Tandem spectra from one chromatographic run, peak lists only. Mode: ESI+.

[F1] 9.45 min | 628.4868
158.945: 3; 158.968: 7; 174.955: 4; 175.031: 5; 200.938: 4; 200.962: 5; 216.924: 6; 218.915: 8; 226.924: 3; 226.949: 16; 270.949: 5; 345.285: 5; 560.500: 100; 561.504: 22; 562.513: 7; 626.126: 3

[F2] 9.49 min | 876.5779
124.931: 6; 134.995: 6; 146.984: 61; 158.963: 13; 164.996: 10; 200.951: 20; 226.952: 32; 325.219: 10; 336.928: 16; 352.890: 6; 396.864: 6; 435.113: 7; 443.242: 11; 504.882: 7; 603.487: 6; 603.539: 15; 604.527: 11; 625.520: 31; 626.501: 17; 749.434: 11; 749.512: 34; 750.518: 22; 808.471: 14; 808.582: 100; 809.513: 7; 809.582: 54; 810.588: 11; 872.541: 8

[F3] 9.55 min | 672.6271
134.026: 3; 135.002: 3; 158.973: 4; 200.955: 17; 216.915: 3; 219.044: 3; 226.914: 4; 270.977: 5; 282.277: 5; 286.905: 4; 323.163: 4; 323.195: 10; 325.211: 38; 326.207: 6; 327.234: 6; 336.973: 4; 385.954: 3; 393.232: 5; 672.630: 100

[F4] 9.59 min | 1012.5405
107.949: 6; 146.983: 12; 158.963: 29; 176.071: 8; 200.956: 19; 216.916: 11; 226.951: 100; 228.954: 5; 270.975: 14; 294.945: 12; 327.220: 7; 336.917: 9; 362.916: 14; 378.911: 5; 401.824: 6; 404.908: 9; 560.501: 5; 625.502: 15; 625.556: 7; 626.507: 7; 672.616: 11; 673.625: 17; 749.510: 14; 750.513: 10; 808.371: 6; 808.574: 59; 809.575: 32; 816.574: 6

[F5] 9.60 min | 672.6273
135.003: 4; 158.959: 3; 181.066: 2; 200.950: 6; 201.161: 2; 203.060: 2; 216.926: 3; 218.907: 2; 226.959: 3; 244.982: 2; 264.860: 2; 272.029: 2; 323.192: 18; 324.183: 2; 325.212: 9; 326.201: 2; 327.221: 10; 328.229: 4; 539.406: 2; 672.626: 100

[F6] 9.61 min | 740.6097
134.994: 4; 158.962: 7; 197.982: 3; 200.953: 14; 206.899: 4; 216.928: 10; 226.926: 8; 226.959: 5; 250.915: 4; 270.980: 6; 301.209: 6; 323.148: 4; 323.196: 24; 325.199: 12; 326.226: 4; 327.217: 18; 330.893: 4; 336.922: 5; 558.881: 3; 672.490: 7; 672.625: 100; 673.490: 4; 673.526: 5; 673.572: 11; 673.626: 39; 674.543: 4; 674.610: 11; 692.504: 4

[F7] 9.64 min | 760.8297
158.963: 22; 162.049: 4; 175.022: 4; 184.073: 100; 185.079: 8; 186.088: 4; 200.950: 9; 216.924: 51; 218.915: 14; 226.883: 4; 226.951: 74; 236.235: 4; 270.958: 7; 284.902: 4; 310.936: 5; 310.995: 5; 325.214: 8; 326.200: 6; 352.860: 9; 352.899: 24; 364.197: 5; 420.886: 13; 421.229: 6; 422.915: 6; 559.514: 4; 757.583: 7; 757.645: 10; 758.631: 5

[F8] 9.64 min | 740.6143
134.999: 4; 174.952: 6; 200.957: 18; 216.914: 8; 226.952: 22; 271.980: 4; 304.257: 6; 323.197: 12; 325.216: 13; 327.210: 10; 327.237: 9; 328.214: 6; 336.936: 5; 391.184: 5; 480.965: 4; 601.507: 6; 601.547: 5; 672.625: 100; 673.567: 20; 673.627: 47; 674.548: 4; 674.631: 15; 675.497: 6; 683.593: 4; 692.525: 5; 737.605: 5; 738.589: 5; 738.625: 5

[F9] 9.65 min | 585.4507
135.003: 8; 158.966: 7; 176.072: 6; 200.948: 3; 216.923: 4; 226.947: 6; 301.218: 8; 316.872: 5; 333.169: 6; 529.319: 4; 529.389: 3; 530.392: 5; 582.333: 4; 585.449: 100

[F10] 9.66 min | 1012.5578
146.985: 11; 158.966: 24; 200.924: 7; 200.956: 21; 216.923: 9; 226.952: 100; 227.950: 8; 270.984: 7; 294.939: 13; 323.178: 9; 336.928: 8; 362.926: 7; 365.144: 13; 404.904: 6; 420.888: 7; 467.217: 6; 472.891: 10; 625.464: 6; 625.520: 9; 672.545: 6; 672.644: 11; 673.637: 8; 749.475: 10; 750.492: 7; 808.581: 50; 809.590: 21; 810.575: 12; 811.593: 10

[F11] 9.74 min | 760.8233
135.007: 8; 158.965: 26; 162.037: 5; 184.075: 96; 185.069: 9; 200.952: 19; 216.883: 10; 216.922: 68; 218.918: 15; 226.951: 100; 244.984: 6; 287.977: 5; 294.930: 7; 299.192: 5; 352.882: 15; 353.925: 5; 354.895: 9; 362.922: 6; 394.909: 5; 420.838: 5; 420.884: 10; 481.355: 6; 546.776: 6; 699.493: 5; 757.553: 9; 757.630: 7; 758.648: 9

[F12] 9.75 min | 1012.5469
135.003: 6; 158.967: 34; 188.020: 5; 200.953: 11; 216.906: 11; 226.951: 100; 228.956: 6; 270.968: 13; 294.945: 9; 336.923: 14; 342.888: 5; 362.927: 10; 365.132: 10; 404.928: 5; 530.887: 5; 625.522: 7; 672.635: 11; 673.617: 11; 749.486: 15; 750.479: 6; 750.514: 9; 808.596: 42; 809.481: 6; 809.530: 8; 809.587: 19; 810.527: 7; 810.606: 8; 876.609: 5

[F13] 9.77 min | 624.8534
135.005: 3; 158.963: 21; 200.958: 4; 216.923: 35; 217.095: 3; 218.914: 7; 219.894: 3; 226.951: 53; 270.973: 3; 289.931: 4; 340.310: 3; 352.911: 4; 354.869: 4; 393.931: 3; 393.959: 6; 413.973: 4; 415.970: 4; 421.231: 4; 456.002: 6; 457.984: 4; 477.989: 7; 479.003: 3; 540.004: 23; 557.980: 5; 621.853: 4; 621.922: 6; 622.032: 100; 623.033: 23

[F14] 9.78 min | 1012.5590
134.997: 5; 146.980: 10; 158.966: 22; 200.953: 12; 216.921: 6; 226.950: 100; 243.220: 5; 270.980: 9; 294.944: 7; 336.916: 6; 362.913: 7; 365.109: 5; 412.186: 5; 437.871: 5; 464.919: 6; 472.883: 5; 472.907: 6; 625.479: 5; 625.527: 12; 672.629: 10; 673.642: 7; 736.946: 5; 749.475: 8; 749.525: 7; 750.509: 5; 808.588: 30; 809.573: 23; 810.599: 6

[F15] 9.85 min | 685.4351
685.118: 1; 685.194: 1; 685.434: 100

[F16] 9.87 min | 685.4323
685.432: 100

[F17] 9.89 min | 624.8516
158.962: 16; 160.027: 3; 162.041: 4; 176.064: 3; 181.957: 3; 200.950: 4; 216.923: 42; 217.890: 3; 218.915: 12; 223.944: 3; 226.948: 39; 311.930: 3; 325.182: 5; 365.991: 4; 371.977: 3; 413.954: 6; 415.973: 4; 416.950: 5; 434.950: 3; 475.992: 7; 539.895: 3; 540.001: 15; 558.032: 7; 621.881: 5; 622.027: 100; 622.443: 4; 622.933: 3; 623.038: 22

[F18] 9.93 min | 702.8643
132.987: 5; 158.963: 38; 216.928: 4; 226.949: 100; 227.954: 11; 243.939: 7; 244.988: 4; 294.940: 6; 298.021: 4; 308.306: 3; 335.209: 4; 335.230: 4; 362.928: 13; 367.105: 3; 430.918: 4

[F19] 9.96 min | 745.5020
134.961: 4; 135.004: 14; 158.964: 7; 200.954: 51; 208.889: 5; 216.926: 10; 218.919: 5; 226.955: 23; 227.957: 5; 270.853: 5; 270.974: 24; 272.968: 6; 321.242: 6; 325.076: 5; 325.161: 8; 325.211: 100; 326.178: 8; 326.211: 12; 327.227: 78; 328.226: 7; 336.927: 12; 404.889: 5; 673.622: 5; 683.582: 7; 685.440: 5; 742.629: 5; 743.598: 11; 743.663: 7

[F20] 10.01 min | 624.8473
107.968: 4; 158.965: 25; 200.951: 5; 216.923: 35; 218.920: 12; 226.951: 80; 227.940: 4; 287.944: 4; 288.943: 3; 289.933: 6; 294.923: 4; 329.968: 4; 353.965: 7; 391.975: 5; 393.961: 5; 398.970: 3; 451.393: 4; 455.975: 5; 475.989: 7; 477.979: 4; 478.982: 5; 540.008: 31; 541.004: 6; 558.008: 7; 602.922: 3; 621.889: 7; 622.024: 100; 623.028: 22

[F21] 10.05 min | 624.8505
134.998: 3; 158.962: 32; 176.065: 5; 200.949: 6; 216.925: 30; 217.920: 4; 218.922: 7; 226.952: 57; 227.934: 3; 270.963: 3; 286.988: 4; 289.955: 4; 331.957: 3; 336.921: 3; 370.920: 3; 371.979: 4; 421.234: 3; 455.978: 4; 475.995: 6; 477.983: 6; 478.991: 5; 540.002: 16; 541.000: 5; 558.019: 8; 560.496: 4; 621.880: 7; 622.026: 100; 623.028: 17

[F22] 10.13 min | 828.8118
158.959: 10; 216.922: 47; 218.921: 9; 226.899: 8; 226.952: 100; 227.245: 4; 270.982: 5; 286.022: 5; 286.900: 5; 294.931: 6; 301.142: 5; 352.899: 23; 353.887: 5; 354.895: 9; 362.928: 20; 420.875: 15; 421.883: 6; 422.888: 5; 424.000: 4; 425.994: 4; 430.939: 8; 439.873: 4; 488.871: 5; 539.010: 5; 826.726: 5

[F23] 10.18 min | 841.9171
158.963: 10; 200.951: 7; 216.929: 7; 218.926: 7; 226.950: 100; 227.947: 9; 244.950: 5; 270.971: 8; 294.938: 12; 336.915: 5; 359.198: 5; 362.848: 5; 362.921: 43; 404.788: 4; 404.907: 4; 430.813: 5; 430.915: 63; 431.887: 7; 431.923: 9; 472.887: 4; 498.878: 11; 566.832: 5; 566.896: 8; 636.070: 12; 749.534: 4; 770.754: 4; 771.646: 6; 839.620: 6

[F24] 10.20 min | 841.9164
141.150: 4; 149.994: 5; 158.970: 15; 200.950: 6; 226.888: 8; 226.950: 100; 243.936: 5; 294.939: 12; 296.008: 5; 298.022: 5; 312.033: 5; 336.933: 9; 362.923: 41; 363.923: 8; 364.935: 5; 430.915: 58; 431.908: 5; 437.853: 4; 446.986: 4; 472.909: 5; 498.903: 19; 566.848: 8; 566.911: 8; 771.640: 11; 778.542: 4; 808.589: 5; 838.719: 7; 839.878: 4

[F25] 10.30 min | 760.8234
121.094: 4; 135.003: 8; 146.987: 4; 158.001: 3; 158.966: 17; 184.072: 46; 185.066: 4; 200.954: 7; 216.922: 59; 218.892: 4; 218.919: 7; 226.950: 100; 241.149: 4; 270.976: 7; 284.900: 4; 286.965: 4; 336.926: 5; 352.890: 24; 354.895: 12; 362.931: 6; 406.947: 4; 420.884: 7; 422.870: 5; 430.914: 8; 438.360: 4; 553.518: 4; 757.595: 6; 757.647: 6

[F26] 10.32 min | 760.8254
147.996: 6; 158.969: 25; 162.043: 5; 184.028: 5; 184.073: 67; 185.078: 10; 200.930: 7; 200.954: 18; 216.924: 56; 218.919: 27; 226.950: 100; 227.951: 7; 260.039: 5; 270.980: 6; 294.944: 8; 304.116: 5; 336.923: 7; 352.896: 21; 362.931: 5; 420.879: 6; 430.915: 10; 476.413: 5; 635.158: 4; 692.472: 4; 757.574: 10; 757.668: 6

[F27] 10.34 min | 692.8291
158.963: 28; 200.909: 4; 200.946: 7; 212.037: 5; 216.922: 69; 217.080: 6; 218.891: 5; 218.918: 24; 226.953: 100; 244.983: 5; 250.863: 4; 282.946: 6; 287.046: 5; 294.924: 7; 313.174: 4; 320.217: 5; 336.919: 4; 352.891: 10; 354.887: 6; 362.917: 6; 420.868: 5; 421.236: 7; 465.230: 4; 689.626: 6; 690.555: 8; 690.597: 8; 690.678: 5

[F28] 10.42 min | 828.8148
135.005: 9; 158.965: 13; 176.064: 5; 200.953: 14; 202.908: 5; 216.919: 33; 218.883: 5; 218.911: 10; 226.950: 100; 227.954: 9; 270.977: 14; 294.885: 5; 294.928: 9; 352.885: 20; 353.910: 8; 354.870: 7; 362.874: 6; 362.926: 9; 420.866: 15; 420.888: 14; 422.875: 8; 430.913: 5; 447.016: 4; 488.872: 5; 526.235: 5; 553.468: 5; 693.436: 5

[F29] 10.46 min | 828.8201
134.978: 5; 135.004: 5; 158.963: 10; 164.155: 4; 200.953: 12; 216.922: 53; 218.880: 5; 218.923: 15; 226.952: 100; 227.948: 5; 230.036: 5; 270.983: 9; 294.938: 12; 310.941: 4; 321.189: 4; 352.871: 11; 352.899: 12; 353.899: 4; 354.880: 8; 362.921: 9; 420.835: 8; 420.880: 16; 421.241: 4; 422.879: 4; 430.919: 7; 488.872: 11; 575.497: 4; 693.524: 4

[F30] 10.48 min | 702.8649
158.963: 32; 218.920: 2; 226.880: 3; 226.952: 100; 294.937: 7; 362.928: 10; 430.919: 4

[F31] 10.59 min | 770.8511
158.966: 17; 226.952: 100; 227.927: 4; 228.959: 3; 294.897: 2; 294.938: 10; 362.921: 16; 430.833: 3; 430.905: 7; 711.655: 4

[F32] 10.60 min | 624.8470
107.962: 4; 125.989: 6; 135.002: 7; 158.968: 28; 200.955: 13; 216.921: 40; 218.920: 8; 218.996: 7; 226.950: 58; 270.982: 5; 289.953: 5; 294.939: 9; 311.295: 8; 340.366: 5; 353.925: 4; 356.266: 4; 393.965: 7; 413.966: 6; 415.984: 12; 420.869: 4; 455.993: 12; 477.986: 10; 478.991: 5; 540.000: 20; 541.011: 5; 621.877: 7; 622.028: 100; 623.040: 31

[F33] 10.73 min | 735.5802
135.004: 13; 158.939: 7; 158.963: 25; 175.942: 5; 176.062: 6; 184.068: 11; 200.953: 15; 216.911: 5; 226.951: 100; 232.210: 4; 270.976: 13; 294.946: 7; 312.116: 5; 324.897: 7; 338.241: 6; 362.926: 12; 420.880: 4; 667.517: 8; 667.557: 9; 667.606: 5; 668.584: 13; 669.575: 5; 673.480: 4; 731.638: 5; 732.576: 4; 732.657: 6; 733.582: 34; 733.670: 5

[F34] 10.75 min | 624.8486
158.006: 4; 158.962: 20; 162.057: 4; 176.052: 5; 200.952: 11; 216.922: 40; 218.919: 8; 226.951: 52; 272.939: 4; 290.910: 6; 294.935: 5; 299.097: 4; 309.970: 3; 312.309: 5; 331.915: 4; 393.979: 6; 413.976: 4; 421.239: 5; 455.985: 5; 475.989: 5; 477.995: 9; 539.893: 4; 539.941: 5; 540.009: 15; 622.023: 100; 623.039: 20

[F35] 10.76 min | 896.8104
135.001: 13; 158.953: 12; 158.968: 14; 200.934: 7; 205.835: 5; 216.921: 28; 218.121: 4; 218.917: 7; 226.950: 100; 270.962: 6; 270.984: 11; 292.963: 4; 294.940: 5; 352.892: 12; 362.919: 14; 404.890: 7; 420.876: 13; 421.237: 7; 421.905: 5; 422.879: 5; 430.852: 5; 488.873: 8; 498.893: 7; 542.254: 5; 556.930: 6; 693.596: 12; 694.574: 5; 831.497: 7

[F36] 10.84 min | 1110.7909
135.000: 6; 158.964: 10; 216.921: 17; 218.891: 5; 226.914: 8; 226.953: 100; 227.933: 5; 294.943: 28; 336.925: 8; 362.864: 8; 362.910: 37; 362.932: 40; 430.911: 77; 437.185: 5; 437.991: 5; 498.829: 6; 498.880: 19; 501.987: 5; 566.839: 8; 566.889: 15; 566.977: 5; 634.878: 15; 661.048: 6; 702.864: 11; 702.912: 5; 760.825: 6; 769.889: 5; 770.628: 5

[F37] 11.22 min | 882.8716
135.003: 32; 158.962: 7; 200.916: 7; 200.953: 19; 226.951: 70; 227.959: 8; 269.972: 5; 270.975: 100; 294.938: 9; 311.002: 8; 336.922: 18; 362.930: 9; 404.930: 9; 406.950: 12; 430.909: 6; 447.873: 7; 472.897: 7; 474.938: 16; 514.186: 6; 702.406: 5; 746.907: 6; 810.529: 7

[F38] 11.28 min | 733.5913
132.978: 7; 158.968: 18; 184.078: 4; 200.952: 7; 226.951: 100; 255.951: 5; 256.961: 8; 270.964: 7; 282.230: 4; 294.930: 9; 322.134: 4; 324.003: 4; 362.930: 11; 392.894: 7; 460.854: 4; 671.632: 5; 730.559: 5; 731.603: 6; 731.654: 14

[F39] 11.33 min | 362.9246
158.963: 100; 177.060: 5; 226.947: 34; 361.118: 8; 361.140: 13

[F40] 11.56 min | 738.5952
124.980: 6; 158.967: 20; 184.071: 5; 226.948: 60; 228.942: 7; 270.899: 5; 270.973: 16; 294.938: 9; 430.916: 9; 565.941: 5; 670.608: 100; 671.611: 37; 672.629: 12; 735.600: 19; 736.605: 20

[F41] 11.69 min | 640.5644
158.959: 6; 162.050: 5; 200.952: 4; 226.956: 16; 275.145: 4; 283.251: 4; 284.260: 5; 298.027: 4; 299.131: 4; 300.950: 5; 311.287: 9; 312.289: 5; 348.922: 4; 358.307: 100; 359.313: 34; 360.292: 4; 437.182: 4; 638.627: 6; 640.558: 57

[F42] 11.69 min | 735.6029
135.006: 7; 158.961: 19; 200.950: 5; 226.951: 100; 236.249: 4; 256.952: 4; 270.958: 4; 270.983: 6; 324.900: 5; 362.922: 13; 364.245: 5; 369.240: 7; 369.355: 5; 394.951: 6; 422.894: 4; 429.957: 4; 536.885: 4; 670.549: 7; 670.619: 15; 671.580: 6; 732.583: 5; 732.659: 7; 733.540: 10; 733.599: 23; 735.603: 30

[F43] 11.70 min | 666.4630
158.936: 5; 158.966: 24; 175.030: 6; 190.968: 4; 226.950: 100; 228.948: 4; 256.951: 4; 258.960: 4; 292.969: 5; 294.936: 7; 311.254: 4; 311.289: 15; 312.298: 4; 324.872: 4; 325.212: 5; 336.328: 8; 362.924: 11; 430.917: 4; 453.391: 4

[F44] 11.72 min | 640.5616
120.993: 5; 158.963: 11; 200.954: 6; 226.947: 10; 255.138: 5; 256.911: 5; 283.222: 9; 283.256: 11; 284.260: 7; 285.263: 8; 299.123: 6; 311.293: 25; 328.940: 6; 358.221: 7; 358.305: 100; 359.309: 36; 437.194: 7; 638.587: 7; 640.559: 72

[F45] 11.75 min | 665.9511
135.003: 10; 158.965: 28; 200.952: 6; 226.915: 11; 226.949: 100; 256.965: 8; 294.884: 5; 294.932: 9; 311.294: 31; 324.896: 8; 328.036: 6; 359.243: 6; 362.926: 15; 398.370: 6; 432.924: 6; 460.867: 9; 526.986: 8; 662.552: 6

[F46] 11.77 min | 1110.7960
134.972: 7; 226.951: 73; 228.951: 12; 270.970: 16; 294.904: 7; 294.935: 10; 342.053: 6; 362.866: 10; 362.929: 81; 420.827: 6; 430.755: 6; 430.909: 100; 431.933: 12; 437.183: 6; 478.949: 7; 498.867: 20; 498.907: 47; 546.879: 6; 566.832: 11; 566.885: 35; 567.906: 6; 634.888: 18; 702.837: 13; 702.873: 28; 770.826: 11; 770.863: 12; 771.846: 9; 835.631: 6

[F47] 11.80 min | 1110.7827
135.006: 5; 158.965: 10; 216.937: 5; 226.952: 100; 227.958: 5; 270.965: 5; 270.986: 11; 294.929: 11; 301.143: 4; 362.921: 44; 363.930: 8; 412.856: 4; 430.911: 61; 431.916: 7; 432.910: 5; 498.745: 5; 498.794: 11; 498.843: 5; 498.910: 23; 566.892: 31; 568.909: 5; 586.519: 4; 634.876: 20; 702.769: 5; 702.850: 14; 770.849: 9; 808.581: 6; 838.837: 5

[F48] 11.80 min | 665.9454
158.964: 46; 189.051: 7; 226.951: 100; 227.952: 7; 243.930: 5; 255.973: 5; 256.910: 7; 258.960: 5; 270.980: 6; 311.288: 16; 312.300: 6; 326.936: 5; 327.219: 9; 362.922: 13; 392.898: 5; 498.896: 7; 663.201: 5

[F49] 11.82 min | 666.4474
134.998: 4; 158.966: 38; 190.970: 6; 226.893: 6; 226.951: 100; 227.940: 5; 260.952: 5; 270.982: 5; 282.959: 5; 294.938: 10; 311.231: 5; 311.271: 13; 311.297: 18; 324.977: 8; 326.921: 5; 327.230: 9; 362.886: 7; 362.930: 12; 528.980: 4

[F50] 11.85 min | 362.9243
158.962: 100; 161.009: 5; 162.050: 6; 176.954: 5; 226.953: 19; 295.080: 7; 306.241: 6; 360.331: 5; 361.149: 14; 361.228: 5

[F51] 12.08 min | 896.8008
134.005: 6; 135.003: 18; 146.987: 10; 158.960: 12; 194.122: 7; 200.958: 6; 204.065: 6; 216.922: 19; 218.920: 6; 226.949: 100; 227.951: 7; 270.981: 24; 284.984: 6; 294.945: 8; 336.920: 10; 352.850: 8; 352.897: 15; 354.882: 7; 362.914: 6; 420.884: 14; 421.882: 6; 422.892: 13; 430.913: 10; 558.867: 7; 634.812: 6; 749.524: 6; 830.466: 7; 830.520: 7

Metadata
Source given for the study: animalia
MS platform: maXis
Preparation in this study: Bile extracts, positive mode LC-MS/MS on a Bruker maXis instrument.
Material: bile
Method: positive mode LC-MS/MS, maXis
Title: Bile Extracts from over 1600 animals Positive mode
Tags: Bile Acids, Animals, Bile Salts
